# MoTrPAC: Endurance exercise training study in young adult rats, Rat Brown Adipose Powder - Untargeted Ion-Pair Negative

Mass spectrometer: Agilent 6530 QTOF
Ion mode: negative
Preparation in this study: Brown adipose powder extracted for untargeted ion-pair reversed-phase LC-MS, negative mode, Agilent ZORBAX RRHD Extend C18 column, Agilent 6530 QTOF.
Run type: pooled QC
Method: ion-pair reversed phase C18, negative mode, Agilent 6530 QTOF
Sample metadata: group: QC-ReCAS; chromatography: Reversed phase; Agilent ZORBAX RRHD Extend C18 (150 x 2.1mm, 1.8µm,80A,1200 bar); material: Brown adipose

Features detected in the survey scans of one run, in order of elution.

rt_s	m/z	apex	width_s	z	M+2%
891	637.360	3.1e3	11	1	-
891	852.586	2.6e3	8	1	31
891	640.281	2.3e3	9	-	-
891	388.179	2.3e3	9	-	-
891	933.430	2.1e3	9	1	-
891	492.165	1.8e3	10	-	-
892	557.385	7.5e3	4	1	-
892	552.331	7.4e3	7	1	-
892	843.313	7.3e3	10	1	22
892	507.274	6.1e3	5	-	-
892	378.156	4.2e3	5	-	-
892	335.190	2.8e3	5	-	-
892	653.378	2.5e3	9	-	-
892	310.164	2.2e3	6	-	-
892	780.527	1.9e3	8	-	-
892	849.454	1.8e3	9	-	-
892	1018.408	1.7e3	9	-	-
893	476.279	5.6e3	5	-	-
894	920.027	7.0e3	12	-	-
894	751.276	6.3e3	6	-	-
894	836.255	6.0e3	4	-	-
894	929.495	4.4e3	6	1	-
894	921.232	4.0e3	4	1	-
894	1006.211	3.1e3	5	-	-
894	1099.450	2.7e3	5	-	-
894	1014.473	2.6e3	6	1	-
895	496.143	6.0e3	10	1	-
895	1005.005	5.6e3	13	-	-
895	1013.269	5.5e3	10	1	-
895	297.244	4.2e3	6	-	-
895	132.924	3.3e3	33	-	-
895	1174.964	3.1e3	12	-	-
895	1183.222	2.8e3	11	1	-
895	467.312	1.9e3	6	-	-
896	652.380	5.7e3	10	-	-
896	892.518	5.4e3	5	1	-
896	581.120	5.2e3	12	1	-
896	435.212	4.3e3	5	-	-
896	572.316	4.3e3	5	1	-
896	609.257	3.0e3	11	-	-
896	884.254	2.8e3	6	-	-
896	799.275	2.7e3	5	1	-
896	850.470	2.1e3	7	-	-
896	977.496	2.0e3	4	-	-
896	621.395	2.0e3	9	-	-
896	944.944	2.0e3	5	-	-
897	714.298	5.7e3	6	1	-
897	811.515	2.3e3	4	1	-
898	670.235	6.0e3	5	1	-
898	570.304	5.1e3	5	-	-
898	279.232	4.5e3	6	-	-
898	1038.473	4.4e3	5	1	-
898	755.212	4.2e3	6	1	-
898	1123.449	3.8e3	5	1	-
898	411.243	2.8e3	6	-	-
898	482.348	2.0e3	5	-	-
898	485.328	1.8e3	6	-	-
898	740.256	1.8e3	4	-	-
899	1030.209	7.4e3	6	1	-
899	526.294	7.0e3	4	-	-
899	687.325	6.8e3	6	1	13
899	1115.187	6.2e3	6	1	-
899	684.351	6.0e3	5	1	-
899	1043.612	5.8e3	4	1	25
899	854.501	3.2e3	6	1	-
899	840.189	2.7e3	6	-	-
899	1128.588	2.6e3	4	-	-
899	455.268	2.4e3	5	-	-
899	925.166	2.1e3	11	-	-
899	360.178	2.0e3	5	-	-
899	528.273	1.9e3	6	-	-
899	840.486	1.8e3	4	-	-
899	1091.649	1.8e3	4	-	-
900	213.186	3.1e3	4	-	-
900	357.206	2.8e3	5	-	-
900	656.267	2.0e3	5	-	-
901	540.331	7.1e3	6	1	-
901	844.518	6.7e3	6	1	-
901	1019.611	2.9e3	5	1	-
901	561.257	2.9e3	5	-	-
902	830.501	3.7e3	6	1	-
902	504.310	2.8e3	6	-	-
902	929.494	2.7e3	7	-	-
902	353.216	2.6e3	13	-	-
902	1062.639	2.0e3	4	-	-
902	745.327	1.8e3	5	-	-
902	915.479	1.8e3	6	1	-
903	1091.187	7.3e3	7	1	12
903	564.335	2.4e3	5	-	-
903	1047.486	1.8e3	6	1	-
903	519.368	1.8e3	6	-	-
904	1176.165	5.3e3	7	1	-
904	943.509	5.1e3	6	1	-
904	447.216	3.8e3	5	-	-
904	349.206	3.2e3	5	-	-
904	526.458	2.1e3	6	-	-
904	1028.487	2.1e3	5	1	-
904	770.534	1.7e3	4	-	-
904	1113.468	1.7e3	5	1	-
905	336.179	2.9e3	5	-	-
905	333.205	2.8e3	5	-	-
905	595.137	1.8e3	11	1	-
906	509.155	7.6e3	12	-	-
906	679.110	6.2e3	12	1	-
906	483.272	2.8e3	5	-	-
906	1019.020	2.4e3	11	-	-
906	421.204	2.3e3	10	-	-
906	682.283	2.3e3	5	-	-
906	765.090	1.7e3	10	-	-
906	484.277	1.7e3	24	-	-
907	628.361	4.3e3	5	1	-
907	570.329	2.4e3	18	-	-
907	571.399	2.1e3	5	-	-
907	611.272	2.0e3	7	-	-
907	567.288	1.9e3	5	-	-
907	1076.652	1.8e3	6	1	-
907	716.313	1.8e3	8	-	-
908	594.133	6.6e3	12	-	-
908	452.278	3.8e3	5	-	-
908	569.321	2.6e3	9	-	-
908	1137.628	2.5e3	4	-	-
908	595.385	2.5e3	7	1	-
908	919.508	2.2e3	6	1	35
908	806.499	1.7e3	5	1	-
909	982.208	7.1e3	6	1	12
909	1067.186	6.0e3	6	-	-
909	573.423	6.0e3	5	1	-
909	1152.163	4.8e3	6	-	-
909	239.202	4.5e3	15	1	-
909	834.532	3.3e3	6	1	21
909	1052.654	2.3e3	4	-	-
909	820.517	1.7e3	8	-	-
910	607.261	3.2e3	6	1	-
910	473.231	3.1e3	4	-	-
911	826.787	7.3e3	13	-	-
911	996.742	6.0e3	11	-	-
911	764.087	5.3e3	11	-	-
911	849.065	4.3e3	11	-	-
911	313.170	2.8e3	16	-	-
911	1103.999	2.7e3	11	-	-
911	510.157	2.0e3	11	-	-
911	1188.977	1.8e3	8	-	-
912	1081.718	5.0e3	11	-	-
912	316.921	4.8e3	15	-	-
912	934.042	3.0e3	13	1	-
913	911.764	7.3e3	13	-	-
913	593.305	6.5e3	5	1	-
913	1166.696	3.7e3	12	-	-
913	465.224	1.9e3	4	-	-
913	471.264	1.9e3	33	-	-
914	549.320	6.9e3	6	1	-
914	716.257	6.6e3	5	-	-
914	801.234	4.6e3	6	1	-
914	231.944	4.3e3	15	-	-
914	719.276	3.9e3	5	-	-
914	692.314	3.9e3	6	1	-
914	886.212	3.8e3	6	-	-
914	563.272	3.6e3	5	-	-
914	862.269	3.3e3	4	-	-
914	367.231	3.3e3	14	-	-
914	971.190	3.2e3	5	-	-
914	804.253	2.9e3	5	-	-
914	889.231	2.9e3	5	-	-
914	468.198	2.6e3	4	-	-
914	483.129	2.6e3	5	-	-
914	1056.169	2.5e3	5	-	-
914	461.367	2.2e3	5	-	-
914	461.320	2.1e3	6	-	-
914	777.291	2.1e3	5	-	-
914	464.340	1.9e3	8	-	-
914	974.209	1.9e3	4	-	-
914	1059.186	1.8e3	4	-	-
914	1141.145	1.7e3	4	-	-
915	604.363	7.5e3	6	1	-
915	481.332	7.2e3	5	1	-
915	668.316	6.3e3	5	1	-
915	469.285	6.2e3	5	-	-
915	753.292	5.6e3	4	-	-
915	687.384	5.0e3	5	1	-
915	838.269	4.2e3	5	-	-
915	923.247	3.3e3	5	-	-
915	375.251	3.2e3	5	-	-
915	458.350	3.1e3	6	-	-
915	648.251	2.5e3	4	-	-
915	460.284	2.4e3	4	-	-
915	947.247	2.2e3	5	-	-
915	1008.228	2.2e3	4	-	-
915	1093.203	1.8e3	5	-	-
915	566.503	1.7e3	6	-	-
916	513.310	4.1e3	6	1	-
916	299.201	2.1e3	3	-	-
917	537.255	6.7e3	6	1	-
917	528.311	5.6e3	4	-	-
917	444.198	5.4e3	5	-	-
917	796.550	4.1e3	5	1	-
917	528.474	3.5e3	18	-	-
917	622.233	3.5e3	6	-	-
917	459.128	3.4e3	6	-	-
917	441.223	3.1e3	6	-	-
917	707.210	2.8e3	4	-	-
917	1019.653	2.2e3	5	1	-
917	792.187	2.2e3	4	-	-
917	447.172	2.2e3	5	-	-
917	1117.563	2.2e3	5	1	-
917	568.320	1.9e3	13	-	-
917	534.282	1.9e3	5	-	-
917	607.511	1.8e3	4	-	-
918	857.527	5.0e3	4	1	-
918	854.552	4.1e3	5	1	-
918	1032.587	3.3e3	5	1	25
918	820.516	3.3e3	7	1	-
918	814.258	2.7e3	9	-	-
918	530.302	2.4e3	6	-	-
918	792.485	2.3e3	7	-	-
919	527.408	7.1e3	5	1	-
919	540.332	4.3e3	6	1	-
919	807.508	3.9e3	7	1	-
919	804.537	3.9e3	5	1	-
919	353.216	3.8e3	6	-	-
919	381.246	3.5e3	14	-	-
919	505.425	3.5e3	4	1	-
919	724.301	3.2e3	8	1	-
919	721.328	2.6e3	8	-	-
919	1134.655	2.5e3	5	-	-
920	477.392	5.8e3	4	1	-
920	806.501	4.1e3	8	-	-
920	143.991	3.9e3	18	-	-
920	394.182	3.6e3	6	-	-
920	391.207	2.5e3	6	-	-
920	409.113	2.5e3	6	-	-
921	1045.666	4.8e3	6	1	20
921	484.364	3.0e3	6	-	-
921	1067.651	2.4e3	5	1	-
921	397.155	2.2e3	8	-	-
921	581.478	2.2e3	3	-	-
922	619.319	5.3e3	7	1	17
922	1023.485	2.6e3	9	1	-
922	487.340	2.2e3	7	1	-
922	1152.627	2.0e3	6	1	-
922	477.289	1.9e3	7	-	-
923	599.321	5.3e3	6	-	-
923	742.272	3.0e3	7	1	-
923	141.017	2.2e3	46	-	-
923	1058.605	2.1e3	4	-	-
923	313.173	2.1e3	10	-	-
923	401.266	2.1e3	6	-	-
923	912.227	1.7e3	9	-	-
924	389.309	6.2e3	54	-	-
924	648.249	5.0e3	6	1	-
924	733.226	3.8e3	6	1	-
924	818.204	3.1e3	6	1	-
924	973.627	2.6e3	6	1	-
924	283.264	2.4e3	30	-	-
924	363.222	2.0e3	4	-	-
925	1163.647	5.3e3	6	1	17
925	437.291	5.1e3	5	1	-
925	662.366	3.7e3	7	1	-
925	601.346	2.4e3	5	-	-
925	999.642	2.2e3	4	-	-
925	988.158	1.8e3	6	-	-
926	665.340	6.8e3	5	1	-
926	1104.683	5.4e3	5	1	22
926	631.494	4.0e3	4	-	-
926	1189.659	3.9e3	5	1	-
926	566.347	3.2e3	5	1	-
926	859.543	2.6e3	4	1	-
926	506.325	1.7e3	5	-	-
927	417.223	7.1e3	7	1	-
927	1178.179	6.5e3	8	1	-
927	729.383	5.1e3	6	1	-
927	611.426	4.4e3	5	1	-
927	423.172	4.2e3	7	-	-
927	614.400	3.8e3	5	1	-
927	856.568	2.6e3	4	-	-
927	805.629	2.5e3	5	1	-
927	543.452	2.4e3	4	-	-
927	502.202	2.2e3	7	-	-
927	432.153	2.1e3	6	-	-
927	903.181	2.1e3	6	-	-
927	457.401	1.8e3	6	-	-
928	395.248	5.9e3	6	-	-
928	279.232	4.3e3	5	-	-
928	688.415	3.2e3	4	-	-
928	685.442	2.7e3	5	-	-
929	822.568	5.9e3	5	1	-
929	497.188	3.6e3	5	-	-
929	509.146	3.4e3	5	-	-
929	494.213	3.1e3	5	-	-
929	491.238	2.4e3	5	-	-
930	607.493	3.9e3	4	1	-
931	439.273	6.1e3	6	-	-
931	826.017	1.8e3	30	-	-
932	1024.206	6.9e3	6	1	-
932	1109.184	5.2e3	6	1	-
932	681.324	3.9e3	5	-	-
932	1194.161	3.1e3	6	1	-
932	576.361	2.6e3	6	-	-
932	653.454	1.9e3	5	-	-
932	640.347	1.8e3	5	-	-
933	606.239	6.9e3	5	1	-
933	483.300	4.2e3	6	-	-
933	654.363	3.2e3	6	1	-
933	861.171	3.2e3	6	1	-
933	1031.127	2.6e3	6	-	-
933	764.555	2.1e3	11	-	-
933	499.279	1.9e3	6	-	-
933	526.460	1.8e3	13	-	-
934	691.215	5.3e3	5	-	-
934	776.192	4.9e3	6	1	-
934	946.149	4.0e3	5	1	-
934	527.327	3.8e3	5	1	-
934	824.585	2.4e3	12	1	-
934	482.168	2.4e3	4	-	-
934	579.438	2.1e3	6	-	-
934	623.414	1.8e3	6	-	-
934	1116.102	1.7e3	4	-	-
935	470.214	6.9e3	6	1	-
935	467.239	4.8e3	6	1	-
935	798.565	3.8e3	6	1	-
935	538.350	3.3e3	6	1	-
935	714.434	2.9e3	4	-	-
935	552.216	1.7e3	4	-	-
936	609.352	6.8e3	5	1	-
936	737.487	5.0e3	5	1	20
936	464.289	3.3e3	11	-	-
936	606.376	2.7e3	5	-	-
936	358.297	2.1e3	4	-	-
936	665.094	1.9e3	37	-	-
937	609.277	7.4e3	5	1	-
937	466.295	3.5e3	7	-	-
937	631.258	3.4e3	5	-	-
937	520.311	3.3e3	5	-	-
937	716.237	3.2e3	5	-	-
937	801.216	2.7e3	5	-	-
937	886.193	2.7e3	3	-	-
937	812.581	2.6e3	6	-	-
938	546.282	2.3e3	9	-	-
938	475.246	1.7e3	4	-	-
939	547.277	5.7e3	6	1	-
939	656.314	5.7e3	7	1	-
939	1081.201	4.3e3	7	1	-
939	741.293	3.9e3	7	1	-
939	1166.179	3.3e3	6	1	-
939	887.189	2.8e3	7	1	-
939	650.368	2.5e3	7	1	-
939	827.267	2.4e3	12	-	-
939	653.343	2.4e3	6	-	-
939	972.166	2.3e3	7	-	-
939	800.581	2.3e3	8	1	-
940	748.436	6.2e3	5	1	-
940	745.460	5.9e3	5	1	-
940	774.565	5.5e3	6	1	19
940	911.247	5.4e3	7	1	-
940	996.223	5.3e3	6	1	-
940	531.192	3.9e3	6	1	-
940	528.216	3.9e3	8	1	-
940	717.233	3.7e3	7	1	-
940	632.257	3.5e3	8	1	-
940	802.210	3.4e3	7	1	-
940	533.396	2.3e3	5	-	-
940	750.641	2.2e3	4	-	-
940	873.556	2.2e3	5	-	-
940	543.438	2.1e3	7	-	-
940	870.581	2.0e3	6	-	-
940	833.414	1.9e3	4	-	-
940	1057.141	1.8e3	5	-	-
940	323.220	1.8e3	5	-	-
940	422.175	1.8e3	6	-	-
940	947.865	1.7e3	7	1	-
941	609.524	5.8e3	7	1	-
941	965.679	5.7e3	5	1	-
941	680.296	3.2e3	6	-	-
941	751.411	3.0e3	5	1	-
941	379.159	2.9e3	6	-	-
941	525.241	2.5e3	8	-	-
941	968.657	2.4e3	5	-	-
941	678.393	2.1e3	9	1	-
941	291.233	1.8e3	12	-	-
941	765.276	1.7e3	8	1	-
942	521.457	3.2e3	6	-	-
942	534.166	2.4e3	6	-	-
943	868.064	3.5e3	25	-	-
943	1122.996	3.1e3	25	-	-
943	458.170	2.3e3	9	-	-
944	651.079	3.1e3	6	-	-
944	750.072	2.3e3	32	-	-
944	835.049	2.2e3	25	-	-
945	511.160	3.0e3	5	-	-
945	387.286	2.1e3	6	-	-
945	713.296	2.1e3	7	-	-
945	499.204	2.1e3	4	-	-
945	493.256	2.0e3	4	-	-
946	540.367	6.0e3	7	-	-
946	852.612	5.3e3	5	1	24
946	706.312	3.8e3	7	1	-
946	496.229	3.3e3	5	-	-
946	798.274	2.7e3	7	1	-
946	565.287	2.3e3	5	-	-
946	384.312	2.3e3	6	-	-
946	802.596	2.3e3	6	-	-
